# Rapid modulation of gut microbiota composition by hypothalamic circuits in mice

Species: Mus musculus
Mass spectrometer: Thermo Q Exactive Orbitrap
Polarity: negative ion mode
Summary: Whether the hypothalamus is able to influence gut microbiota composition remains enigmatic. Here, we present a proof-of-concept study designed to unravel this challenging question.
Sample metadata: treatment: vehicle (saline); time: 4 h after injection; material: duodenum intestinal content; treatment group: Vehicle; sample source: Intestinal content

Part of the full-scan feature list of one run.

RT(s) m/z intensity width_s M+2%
1308 196.9475 3.1e4 32 -
1312 90.9817 3.3e5 22 -
1312 90.9906 1.0e5 64 -
1312 148.0450 8.8e4 167 -
1312 90.9850 8.6e4 35 -
1312 159.9663 3.9e4 83 -
1312 142.9828 3.3e4 22 -
1315 182.9811 7.8e4 29 -
1315 201.0387 3.8e4 42 -
1318 91.0269 3.6e5 22 -
1318 91.0189 1.0e5 58 -
1318 289.9021 4.5e4 58 -
1318 241.9897 3.9e4 48 -
1318 302.9422 3.5e4 35 -
1324 188.9339 6.6e4 90 -
1324 173.0577 5.0e4 58 -
1324 292.9866 3.6e4 54 -
1328 132.0679 4.1e4 22 -
1331 467.3010 5.9e4 32 -
1331 240.9025 4.0e4 45 -
1331 239.0777 3.7e4 90 -
1331 241.9162 3.1e4 26 -
1334 91.0275 4.4e5 48 -
1337 146.9245 5.2e4 112 -
1340 216.8840 3.8e4 32 -
1340 73.0296 3.1e4 22 -
1344 148.9812 4.3e4 26 -
1344 227.0776 3.0e4 26 -
1347 117.0571 9.4e4 67 -
1350 275.9059 8.9e4 54 -
1350 194.0829 5.3e4 132 -
1350 182.8975 4.3e4 64 -
1350 265.8771 3.4e4 42 -
1353 195.8116 1.1e5 35 -
1353 289.0677 8.2e4 38 -
1353 197.8086 7.9e4 74 -
1353 201.1251 7.2e4 51 -
1353 159.0675 4.6e4 29 -
1353 184.9031 3.9e4 42 -
1353 169.0629 3.5e4 54 -
1353 162.0784 3.2e4 26 -
1353 186.8651 2.2e4 29 -
1356 207.9191 2.4e5 128 -
1356 142.0520 2.0e5 16 -
1356 90.9940 1.4e5 51 -
1356 191.8629 4.6e4 154 -
1356 235.9264 4.5e4 51 -
1356 180.0675 4.4e4 138 -
1356 343.8940 4.4e4 102 -
1356 84.9437 4.3e4 61 -
1356 173.0940 3.8e4 45 -
1356 214.8915 3.5e4 22 -
1356 189.8706 3.4e4 26 -
1356 153.9010 3.3e4 64 -
1356 242.8997 3.3e4 16 -
1356 324.9238 3.0e4 26 -
1360 146.9398 2.6e5 167 -
1360 216.8845 5.4e4 35 -
1360 248.8872 5.3e4 144 -
1360 163.9300 5.1e4 42 -
1360 102.9497 4.5e4 32 -
1360 159.9874 4.2e4 170 -
1360 666.1629 3.0e4 32 -
1363 190.9293 9.0e5 163 -
1363 188.9500 9.0e4 64 -
1363 240.9112 7.8e4 45 -
1363 178.9213 7.0e4 83 -
1363 403.3066 6.9e4 122 -
1363 195.9066 4.2e4 22 -
1363 210.9321 3.9e4 26 -
1363 98.0257 3.8e4 38 -
1366 126.9372 9.3e5 362 -
1366 197.8905 2.0e5 80 -
1366 170.8718 1.6e5 231 -
1366 197.0675 5.2e4 151 -
1366 128.8793 4.7e4 67 -
1366 144.0467 2.9e4 26 -
1366 173.0577 2.5e4 22 -
1369 91.0277 4.5e5 19 -
1369 258.9156 1.7e5 96 -
1369 180.9006 1.4e5 67 -
1369 144.0677 6.8e4 225 -
1369 140.0366 4.5e4 87 -
1369 156.0676 4.0e4 45 -
1369 185.0938 3.6e4 42 -
1369 118.0240 3.2e4 26 -
1372 91.9908 7.9e4 128 -
1372 210.8678 6.4e4 61 -
1372 69.0094 4.1e4 58 -
1376 182.9978 9.8e4 42 -
1376 142.9829 4.5e4 45 -
1376 155.8753 3.4e4 58 -
1379 91.0279 4.6e5 13 -
1379 68.9958 3.6e5 29 -
1379 188.8956 8.9e4 67 -
1379 199.8876 8.2e4 112 -
1379 326.9035 6.3e4 64 -
1379 135.0519 3.8e4 23 -
1379 217.8778 3.6e4 26 -
1379 185.8461 3.6e4 80 -
